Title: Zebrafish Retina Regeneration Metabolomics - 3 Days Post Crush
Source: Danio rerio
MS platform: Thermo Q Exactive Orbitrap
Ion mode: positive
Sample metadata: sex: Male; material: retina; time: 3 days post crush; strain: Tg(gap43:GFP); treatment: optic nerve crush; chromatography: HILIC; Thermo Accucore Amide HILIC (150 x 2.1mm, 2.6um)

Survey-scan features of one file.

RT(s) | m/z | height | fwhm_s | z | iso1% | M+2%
5 | 163.133 | 5.1e5 | 5 | - | - | -
8 | 137.107 | 1.8e5 | 6 | - | - | -
11 | 163.133 | 5.0e5 | 4 | - | - | -
14 | 137.107 | 1.9e5 | 6 | - | - | -
16 | 163.133 | 4.8e5 | 5 | - | - | -
37 | 155.058 | 1.1e6 | 4 | - | - | -
37 | 134.079 | 5.4e5 | 4 | - | - | -
38 | 536.165 | 1.9e5 | 4 | - | - | -
39 | 149.060 | 2.7e6 | 9 | - | - | -
39 | 177.054 | 2.0e6 | 4 | - | - | -
39 | 279.159 | 2.0e6 | 4 | - | - | -
39 | 321.242 | 8.8e5 | 4 | - | - | -
39 | 81.070 | 8.7e5 | 5 | - | - | -
39 | 236.222 | 8.3e5 | 7 | - | - | -
39 | 223.096 | 5.8e5 | 9 | - | - | -
40 | 222.112 | 2.9e6 | 4 | - | - | -
40 | 181.122 | 2.3e6 | 5 | - | - | -
40 | 113.060 | 2.0e6 | 8 | - | - | -
40 | 163.075 | 1.7e6 | 6 | - | - | -
40 | 75.023 | 1.5e6 | 4 | - | - | -
40 | 165.078 | 1.5e6 | 4 | - | - | -
40 | 232.097 | 1.4e6 | 7 | - | - | -
40 | 229.143 | 1.3e6 | 7 | - | - | -
40 | 121.028 | 1.3e6 | 6 | - | - | -
40 | 329.005 | 1.1e6 | 5 | - | - | -
40 | 327.008 | 9.4e5 | 7 | - | - | -
40 | 318.191 | 8.7e5 | 9 | - | - | -
40 | 246.170 | 8.5e5 | 4 | - | - | -
40 | 253.180 | 7.8e5 | 13 | - | - | -
40 | 303.232 | 5.6e5 | 6 | - | - | -
40 | 235.169 | 5.3e5 | 20 | - | - | -
40 | 331.002 | 2.3e5 | 5 | - | - | -
41 | 158.154 | 2.7e6 | 7 | - | - | -
41 | 134.060 | 2.4e6 | 3 | - | - | -
41 | 103.018 | 2.1e6 | 5 | - | - | -
41 | 294.227 | 2.0e6 | 6 | - | - | -
41 | 172.169 | 2.0e6 | 4 | - | - | -
41 | 94.065 | 1.8e6 | 4 | - | - | -
41 | 196.097 | 1.6e6 | 5 | - | - | -
41 | 239.128 | 1.1e6 | 8 | - | - | -
41 | 150.055 | 1.1e6 | 5 | - | - | -
41 | 163.052 | 9.4e5 | 4 | - | - | -
41 | 137.096 | 9.4e5 | 10 | - | - | -
41 | 213.148 | 9.2e5 | 10 | - | - | -
41 | 164.062 | 9.0e5 | 4 | - | - | -
41 | 92.050 | 8.8e5 | 5 | - | - | -
41 | 191.164 | 8.5e5 | 5 | - | - | -
41 | 277.083 | 8.3e5 | 3 | - | - | -
41 | 383.189 | 7.5e5 | 3 | - | - | -
41 | 305.268 | 7.0e5 | 7 | - | - | -
41 | 111.044 | 6.8e5 | 10 | - | - | -
41 | 155.070 | 6.1e5 | 18 | - | - | -
41 | 221.111 | 5.7e5 | 5 | - | - | -
41 | 233.175 | 4.5e5 | 10 | - | - | -
41 | 118.065 | 4.3e5 | 9 | - | - | -
41 | 164.059 | 4.2e5 | 5 | - | - | -
41 | 231.159 | 3.7e5 | 14 | - | - | -
41 | 239.164 | 3.5e5 | 15 | - | - | -
43 | 279.093 | 2.9e6 | 7 | - | - | -
43 | 182.081 | 2.2e6 | 6 | - | - | -
43 | 206.076 | 2.0e6 | 4 | - | - | -
43 | 209.094 | 1.8e6 | 5 | - | - | -
43 | 135.080 | 1.6e6 | 5 | - | - | -
43 | 258.206 | 1.6e6 | 7 | - | - | -
43 | 164.107 | 1.5e6 | 4 | - | - | -
43 | 410.347 | 1.5e6 | 3 | - | - | -
43 | 460.269 | 1.3e6 | 4 | - | - | -
43 | 327.134 | 1.3e6 | 3 | - | - | -
43 | 97.065 | 1.1e6 | 9 | - | - | -
43 | 424.363 | 1.0e6 | 3 | - | - | -
43 | 267.159 | 8.1e5 | 10 | - | - | -
43 | 203.064 | 7.7e5 | 3 | - | - | -
43 | 128.053 | 7.6e5 | 5 | - | - | -
43 | 278.138 | 7.4e5 | 4 | - | - | -
43 | 251.164 | 6.6e5 | 10 | - | - | -
43 | 237.148 | 6.4e5 | 9 | - | - | -
43 | 311.185 | 5.9e5 | 4 | - | - | -
43 | 139.112 | 5.7e5 | 15 | - | - | -
43 | 153.127 | 5.2e5 | 8 | - | - | -
43 | 295.117 | 4.8e5 | 6 | - | - | -
43 | 397.201 | 4.8e5 | 6 | - | - | -
43 | 146.063 | 4.6e5 | 4 | - | - | -
43 | 269.175 | 4.5e5 | 9 | - | - | -
43 | 127.112 | 4.5e5 | 9 | - | - | -
43 | 260.149 | 3.9e5 | 5 | - | - | -
43 | 145.122 | 3.9e5 | 7 | - | - | -
43 | 193.159 | 3.7e5 | 8 | - | - | -
43 | 91.055 | 3.3e5 | 18 | - | - | -
43 | 249.185 | 3.0e5 | 6 | - | - | -
43 | 105.034 | 3.0e5 | 7 | - | - | -
43 | 251.128 | 2.9e5 | 10 | - | - | -
43 | 293.174 | 2.7e5 | 6 | - | - | -
43 | 215.164 | 2.6e5 | 6 | - | - | -
44 | 228.196 | 2.5e6 | 7 | - | - | -
44 | 277.180 | 1.6e6 | 5 | - | - | -
44 | 211.133 | 1.0e6 | 13 | - | - | -
44 | 454.374 | 1.0e6 | 4 | - | - | -
44 | 250.107 | 9.4e5 | 4 | - | - | -
44 | 109.101 | 9.0e5 | 16 | - | - | -
44 | 295.190 | 6.3e5 | 7 | - | - | -
44 | 142.123 | 6.2e5 | 7 | - | - | -
44 | 211.096 | 5.8e5 | 15 | - | - | -
44 | 174.055 | 5.4e5 | 4 | - | - | -
44 | 252.123 | 4.7e5 | 5 | - | - | -
44 | 101.096 | 4.2e5 | 6 | - | - | -
44 | 468.389 | 4.2e5 | 4 | - | - | -
44 | 183.138 | 3.9e5 | 10 | - | - | -
44 | 99.044 | 3.7e5 | 9 | - | - | -
44 | 285.169 | 3.6e5 | 12 | - | - | -
44 | 210.185 | 3.3e5 | 7 | - | - | -
44 | 233.153 | 3.3e5 | 16 | - | - | -
44 | 143.070 | 3.2e5 | 13 | - | - | -
44 | 317.211 | 3.1e5 | 14 | - | - | -
44 | 269.138 | 2.9e5 | 13 | - | - | -
44 | 113.096 | 2.1e5 | 12 | - | - | -
45 | 183.102 | 2.3e6 | 5 | - | - | -
45 | 290.160 | 1.7e6 | 5 | - | - | -
45 | 155.107 | 1.3e6 | 13 | - | - | -
45 | 181.059 | 1.0e6 | 5 | - | - | -
45 | 131.107 | 8.5e5 | 4 | - | - | -
45 | 139.075 | 8.0e5 | 9 | - | - | -
45 | 165.091 | 6.2e5 | 20 | - | - | -
45 | 224.185 | 6.1e5 | 4 | - | - | -
45 | 99.081 | 5.3e5 | 8 | - | - | -
45 | 276.144 | 5.3e5 | 4 | - | - | -
45 | 255.159 | 5.2e5 | 10 | - | - | -
45 | 214.180 | 4.3e5 | 8 | - | - | -
45 | 169.122 | 3.3e5 | 17 | - | - | -
45 | 301.164 | 2.8e5 | 6 | - | - | -
45 | 341.195 | 2.5e5 | 9 | - | - | -
46 | 123.081 | 2.9e6 | 12 | - | - | -
46 | 251.185 | 2.2e6 | 5 | - | - | -
46 | 128.107 | 1.5e6 | 5 | - | - | -
46 | 172.079 | 1.3e6 | 8 | - | - | -
46 | 300.180 | 1.0e6 | 6 | - | - | -
46 | 218.139 | 1.0e6 | 4 | - | - | -
46 | 141.091 | 9.3e5 | 9 | - | - | -
46 | 313.237 | 7.9e5 | 7 | - | - | -
46 | 121.101 | 7.6e5 | 16 | - | - | -
46 | 304.175 | 7.3e5 | 7 | - | - | -
46 | 116.107 | 7.0e5 | 6 | - | - | -
46 | 157.085 | 7.0e5 | 4 | - | - | -
46 | 123.117 | 6.6e5 | 16 | - | - | -
46 | 353.229 | 6.1e5 | 4 | - | - | -
46 | 195.138 | 5.9e5 | 19 | - | - | -
46 | 213.112 | 5.3e5 | 14 | - | - | -
46 | 288.253 | 5.3e5 | 6 | - | - | -
46 | 227.164 | 4.5e5 | 14 | - | - | -
46 | 399.214 | 4.1e5 | 8 | - | - | -
46 | 130.086 | 3.8e5 | 10 | - | - | -
46 | 95.086 | 3.7e5 | 16 | - | - | -
46 | 243.123 | 3.3e5 | 13 | - | - | -
46 | 278.160 | 3.3e5 | 12 | - | - | -
47 | 216.196 | 2.2e6 | 3 | - | - | -
47 | 169.086 | 1.8e6 | 10 | - | - | -
47 | 115.076 | 1.6e6 | 17 | - | - | -
47 | 256.190 | 1.3e6 | 3 | - | - | -
47 | 391.010 | 1.1e6 | 4 | - | - | -
47 | 327.073 | 8.9e5 | 3 | - | - | -
47 | 166.048 | 8.8e5 | 6 | - | - | -
47 | 166.044 | 7.7e5 | 7 | - | - | -
47 | 111.081 | 7.6e5 | 13 | - | - | -
47 | 101.060 | 6.7e5 | 16 | - | - | -
47 | 348.201 | 6.1e5 | 4 | - | - | -
47 | 295.227 | 5.6e5 | 12 | - | - | -
47 | 151.112 | 5.4e5 | 13 | - | - | -
47 | 241.143 | 5.3e5 | 15 | - | - | -
47 | 331.248 | 5.1e5 | 4 | - | - | -
47 | 209.154 | 5.0e5 | 16 | - | - | -
47 | 393.008 | 4.8e5 | 5 | - | - | -
47 | 334.186 | 4.6e5 | 10 | - | - | -
47 | 127.075 | 3.8e5 | 17 | - | - | -
47 | 257.138 | 3.8e5 | 10 | - | - | -
47 | 299.185 | 3.5e5 | 4 | - | - | -
47 | 333.206 | 3.4e5 | 14 | - | - | -
47 | 161.096 | 2.5e5 | 10 | - | - | -
48 | 140.073 | 2.6e6 | 4 | - | - | -
48 | 182.071 | 2.1e6 | 5 | - | - | -
48 | 193.144 | 1.3e6 | 5 | - | - | -
48 | 144.042 | 7.5e5 | 6 | - | - | -
48 | 144.043 | 7.0e5 | 6 | - | - | -
48 | 201.112 | 6.8e5 | 12 | - | - | -
48 | 196.091 | 5.0e5 | 7 | - | - | -
48 | 143.107 | 4.9e5 | 13 | - | - | -
48 | 259.154 | 4.8e5 | 9 | - | - | -
48 | 225.112 | 4.7e5 | 13 | - | - | -
48 | 85.067 | 4.5e5 | 5 | - | - | -
48 | 283.154 | 4.3e5 | 7 | - | - | -
48 | 264.973 | 3.7e5 | 7 | - | - | -
48 | 346.186 | 2.3e5 | 4 | - | - | -
49 | 144.052 | 2.0e6 | 3 | - | - | -
49 | 209.074 | 1.3e6 | 4 | - | - | -
49 | 253.064 | 8.9e5 | 5 | - | - | -
49 | 193.122 | 5.7e5 | 18 | - | - | -
49 | 109.065 | 5.5e5 | 15 | - | - | -
49 | 158.063 | 5.1e5 | 5 | - | - | -
49 | 87.716 | 4.8e5 | 3 | - | - | -
49 | 231.138 | 3.6e5 | 9 | - | - | -
49 | 140.070 | 3.6e5 | 8 | - | - | -
50 | 198.106 | 1.8e6 | 7 | - | - | -
50 | 252.157 | 1.8e6 | 3 | - | - | -
50 | 197.117 | 1.7e6 | 4 | 1 | 19 | -
50 | 144.044 | 1.5e6 | 6 | - | - | -
50 | 215.128 | 1.2e6 | 8 | - | - | -
50 | 341.211 | 1.0e6 | 9 | - | - | -
50 | 187.097 | 6.8e5 | 8 | - | - | -
50 | 221.153 | 6.0e5 | 17 | - | - | -
50 | 239.128 | 5.6e5 | 9 | - | - | -
50 | 335.221 | 5.3e5 | 6 | - | - | -
50 | 405.187 | 5.2e5 | 7 | - | - | -
50 | 157.085 | 4.8e5 | 8 | - | - | -
50 | 202.089 | 4.1e5 | 6 | - | - | -
50 | 267.996 | 3.4e5 | 8 | - | - | -
50 | 401.230 | 3.1e5 | 6 | - | - | -
50 | 323.200 | 3.1e5 | 8 | - | - | -
50 | 327.216 | 3.0e5 | 8 | - | - | -
50 | 235.133 | 2.4e5 | 12 | - | - | -
50 | 292.175 | 2.4e5 | 10 | - | - | -
51 | 228.159 | 2.1e6 | 4 | - | - | -
51 | 165.112 | 1.4e6 | 5 | - | - | -
51 | 216.159 | 1.4e6 | 5 | - | - | -
51 | 343.226 | 3.9e5 | 13 | - | - | -
51 | 215.091 | 3.4e5 | 6 | - | - | -
51 | 151.025 | 2.3e5 | 4 | - | - | -
52 | 170.063 | 3.1e6 | 4 | - | - | -
52 | 140.073 | 1.1e6 | 5 | - | - | -
52 | 140.107 | 8.4e5 | 4 | - | - | -
52 | 417.224 | 6.3e5 | 7 | - | - | -
52 | 223.094 | 4.0e5 | 4 | - | - | -
52 | 185.081 | 3.6e5 | 8 | - | - | -
52 | 361.237 | 2.7e5 | 8 | - | - | -
52 | 291.216 | 1.6e5 | 14 | - | - | -
53 | 115.095 | 1.5e6 | 7 | - | - | -
53 | 221.074 | 1.4e6 | 7 | - | - | -
53 | 227.128 | 1.2e6 | 6 | - | - | -
53 | 167.107 | 1.0e6 | 16 | - | - | -
53 | 209.117 | 7.8e5 | 7 | - | - | -
53 | 214.143 | 6.6e5 | 5 | - | - | -
53 | 267.120 | 6.6e5 | 4 | - | - | -
53 | 200.128 | 6.3e5 | 3 | - | - | -
53 | 223.133 | 4.9e5 | 15 | - | - | -
53 | 185.117 | 4.6e5 | 13 | - | - | -
53 | 74.061 | 3.0e5 | 10 | - | - | -
53 | 396.274 | 2.9e5 | 5 | - | - | -
53 | 177.127 | 2.1e5 | 5 | - | - | -
54 | 173.081 | 2.5e6 | 5 | - | - | -
54 | 291.134 | 2.4e6 | 5 | - | - | -
54 | 184.133 | 1.4e6 | 4 | - | - | -
54 | 138.066 | 1.3e6 | 4 | - | - | -
54 | 172.097 | 5.0e5 | 4 | - | - | -
54 | 202.144 | 5.0e5 | 5 | - | - | -
54 | 253.105 | 3.5e5 | 5 | - | - | -
55 | 245.138 | 1.6e6 | 4 | - | - | -
55 | 107.053 | 1.4e6 | 4 | - | - | -
55 | 285.131 | 9.3e5 | 3 | - | - | -
55 | 171.102 | 6.0e5 | 6 | - | - | -
55 | 211.096 | 3.9e5 | 5 | - | - | -
56 | 142.123 | 1.7e6 | 6 | - | - | -
56 | 132.102 | 1.7e6 | 3 | - | - | -
56 | 153.091 | 1.5e6 | 8 | - | - | -
56 | 203.132 | 1.3e6 | 7 | - | - | -
56 | 107.086 | 5.9e5 | 5 | - | - | -
56 | 125.096 | 5.8e5 | 16 | - | - | -
56 | 157.086 | 3.5e5 | 9 | - | - | -
56 | 333.299 | 2.2e5 | 27 | - | - | -
56 | 175.123 | 2.1e5 | 7 | - | - | -
57 | 156.102 | 1.9e6 | 4 | - | - | -
57 | 332.331 | 1.5e6 | 4 | - | - | -
57 | 142.086 | 6.3e5 | 5 | - | - | -
57 | 116.071 | 5.4e5 | 13 | - | - | -
58 | 177.112 | 2.6e6 | 3 | - | - | -
58 | 212.149 | 2.3e6 | 3 | - | - | -
58 | 270.315 | 1.5e6 | 4 | - | - | -
58 | 242.284 | 9.9e5 | 6 | - | - | -
58 | 102.128 | 7.6e5 | 6 | - | - | -
58 | 162.128 | 5.2e5 | 7 | - | - | -
58 | 176.143 | 5.0e5 | 5 | - | - | -
59 | 334.159 | 2.7e6 | 4 | - | - | -
59 | 178.159 | 2.1e6 | 5 | - | - | -
59 | 356.141 | 1.7e6 | 3 | - | - | -
59 | 367.165 | 1.7e6 | 4 | - | - | -
59 | 279.144 | 1.4e6 | 4 | - | - | -
59 | 323.170 | 1.3e6 | 4 | - | - | -
59 | 288.289 | 1.0e6 | 5 | - | - | -
59 | 218.110 | 8.0e5 | 10 | - | - | -
59 | 190.144 | 7.0e5 | 14 | - | - | -
59 | 148.112 | 6.2e5 | 6 | - | - | -
59 | 173.081 | 5.0e5 | 5 | - | - | -
59 | 105.954 | 4.6e5 | 10 | - | - | -
59 | 101.079 | 4.2e5 | 10 | - | - | -
59 | 224.201 | 3.8e5 | 5 | - | - | -
60 | 129.053 | 1.9e6 | 5 | - | - | -
60 | 125.107 | 9.3e5 | 7 | - | - | -
60 | 156.138 | 6.5e5 | 6 | - | - | -
60 | 428.249 | 4.4e5 | 4 | - | - | -
60 | 123.965 | 3.9e5 | 5 | - | - | -
60 | 277.191 | 2.1e5 | 14 | - | - | -
60 | 244.263 | 1.7e5 | 4 | - | - | -
61 | 476.306 | 1.8e6 | 4 | - | - | -
61 | 103.956 | 9.6e5 | 8 | - | - | -
61 | 236.024 | 9.4e5 | 4 | - | - | -
61 | 516.301 | 5.5e5 | 5 | - | - | -
61 | 330.199 | 2.7e5 | 5 | - | - | -
62 | 139.050 | 1.5e6 | 6 | - | - | -
62 | 121.040 | 1.3e6 | 5 | - | - | -
62 | 520.332 | 1.1e6 | 4 | 1 | 20 | -
62 | 460.253 | 6.7e5 | 5 | - | - | -
62 | 560.327 | 5.7e5 | 7 | - | - | -
62 | 83.017 | 5.5e5 | 7 | - | - | -
62 | 104.071 | 3.4e5 | 7 | - | - | -
62 | 132.077 | 2.5e5 | 13 | - | - | -
62 | 267.996 | 2.4e5 | 4 | - | - | -
63 | 158.038 | 3.0e6 | 5 | 1 | 14 | 7
63 | 158.034 | 1.2e6 | 5 | - | - | -
63 | 127.050 | 1.1e6 | 5 | - | - | -
63 | 120.048 | 6.7e5 | 16 | - | - | -
63 | 604.353 | 4.4e5 | 7 | - | - | -
63 | 309.109 | 4.0e5 | 5 | - | - | -
63 | 87.721 | 3.2e5 | 12 | - | - | -
63 | 87.722 | 2.4e5 | 21 | - | - | -
63 | 116.017 | 1.9e5 | 12 | - | - | -
63 | 137.046 | 1.9e5 | 5 | - | - | -
64 | 287.139 | 2.1e6 | 13 | - | - | -
64 | 123.079 | 9.9e5 | 4 | - | - | -
64 | 303.145 | 9.4e5 | 13 | - | - | -
64 | 564.358 | 5.1e5 | 7 | - | - | -
64 | 322.076 | 3.3e5 | 18 | - | - | -
66 | 287.133 | 5.4e5 | 5 | - | - | -
66 | 349.071 | 4.3e5 | 9 | - | - | -
67 | 648.379 | 2.3e5 | 16 | - | - | -
68 | 81.045 | 1.3e6 | 7 | - | - | -
68 | 71.787 | 1.1e6 | 21 | - | - | -
68 | 286.142 | 3.9e5 | 13 | - | - | -
68 | 72.038 | 2.0e5 | 17 | - | - | -
69 | 309.132 | 2.3e6 | 15 | 1 | 18 | -
69 | 123.079 | 1.8e6 | 14 | - | - | -
69 | 178.086 | 8.8e5 | 9 | - | - | -
69 | 349.632 | 3.6e5 | 19 | - | - | -
69 | 349.638 | 2.8e5 | 16 | - | - | -
69 | 608.384 | 2.6e5 | 5 | - | - | -
69 | 330.227 | 2.4e5 | 10 | - | - | -
70 | 287.163 | 8.8e5 | 13 | - | - | -
70 | 287.098 | 6.0e5 | 8 | - | - | -
70 | 394.109 | 4.6e5 | 8 | - | - | -
70 | 692.405 | 1.9e5 | 13 | - | - | -
70 | 87.718 | 1.9e5 | 21 | - | - | -
70 | 215.124 | 1.4e5 | 18 | - | - | -
71 | 145.076 | 9.5e5 | 12 | - | - | -
71 | 416.228 | 5.4e5 | 16 | - | - | -
71 | 287.202 | 5.0e5 | 10 | - | - | -
71 | 110.071 | 3.8e5 | 7 | - | - | -
71 | 79.418 | 1.8e5 | 8 | - | - | -
71 | 87.717 | 1.8e5 | 15 | - | - | -
71 | 304.148 | 1.8e5 | 17 | - | - | -
71 | 125.060 | 1.7e5 | 12 | - | - | -
71 | 78.629 | 1.6e5 | 7 | - | - | -
72 | 150.055 | 1.1e6 | 4 | - | - | -
72 | 287.168 | 4.5e5 | 17 | - | - | -
72 | 279.137 | 2.1e5 | 8 | - | - | -
72 | 198.112 | 1.6e5 | 12 | - | - | -
73 | 78.982 | 3.2e5 | 9 | - | - | -
73 | 287.174 | 2.6e5 | 8 | - | - | -
73 | 287.280 | 2.4e5 | 7 | - | - | -
73 | 124.052 | 2.3e5 | 13 | - | - | -
73 | 170.117 | 1.5e5 | 13 | - | - | -
74 | 287.179 | 2.8e5 | 12 | - | - | -
74 | 261.127 | 2.2e5 | 13 | - | - | -
74 | 212.149 | 1.9e5 | 18 | - | - | -
75 | 178.086 | 6.2e5 | 14 | - | - | -
75 | 287.134 | 4.5e5 | 8 | - | - | -
75 | 285.134 | 2.9e5 | 25 | - | - | -
76 | 287.161 | 1.4e6 | 22 | 1 | 15 | -
76 | 406.187 | 5.0e5 | 34 | 1 | 28 | -
76 | 135.080 | 1.9e5 | 32 | - | - | -
76 | 152.100 | 1.4e5 | 7 | - | - | -
77 | 79.029 | 8.6e5 | 21 | - | - | -
77 | 287.136 | 6.7e5 | 20 | - | - | -
77 | 321.130 | 2.2e5 | 12 | - | - | -
77 | 236.078 | 1.4e5 | 12 | - | - | -
78 | 182.190 | 1.3e6 | 31 | 1 | 14 | -
78 | 79.041 | 5.4e5 | 7 | - | - | -
78 | 282.191 | 3.9e5 | 23 | - | - | -
78 | 287.196 | 2.7e5 | 12 | - | - | -
78 | 287.105 | 2.2e5 | 14 | - | - | -
78 | 290.160 | 2.0e5 | 20 | - | - | -
78 | 701.353 | 1.3e5 | 16 | - | - | -
79 | 228.232 | 5.6e5 | 31 | - | - | -
79 | 287.182 | 2.8e5 | 17 | - | - | -
79 | 110.071 | 2.7e5 | 21 | - | - | -
79 | 299.149 | 1.9e5 | 18 | - | - | -
79 | 123.941 | 1.4e5 | 18 | - | - | -
80 | 87.722 | 1.5e5 | 9 | - | - | -
80 | 314.146 | 1.4e5 | 129 | - | - | -
81 | 163.133 | 3.5e5 | 15 | - | - | -
81 | 197.209 | 2.5e5 | 37 | - | - | -
81 | 279.137 | 1.6e5 | 18 | - | - | -
82 | 79.030 | 8.1e5 | 4 | - | - | -
82 | 273.134 | 2.7e5 | 23 | - | - | -
82 | 301.119 | 1.3e5 | 17 | - | - | -
82 | 149.071 | 1.3e5 | 28 | - | - | -
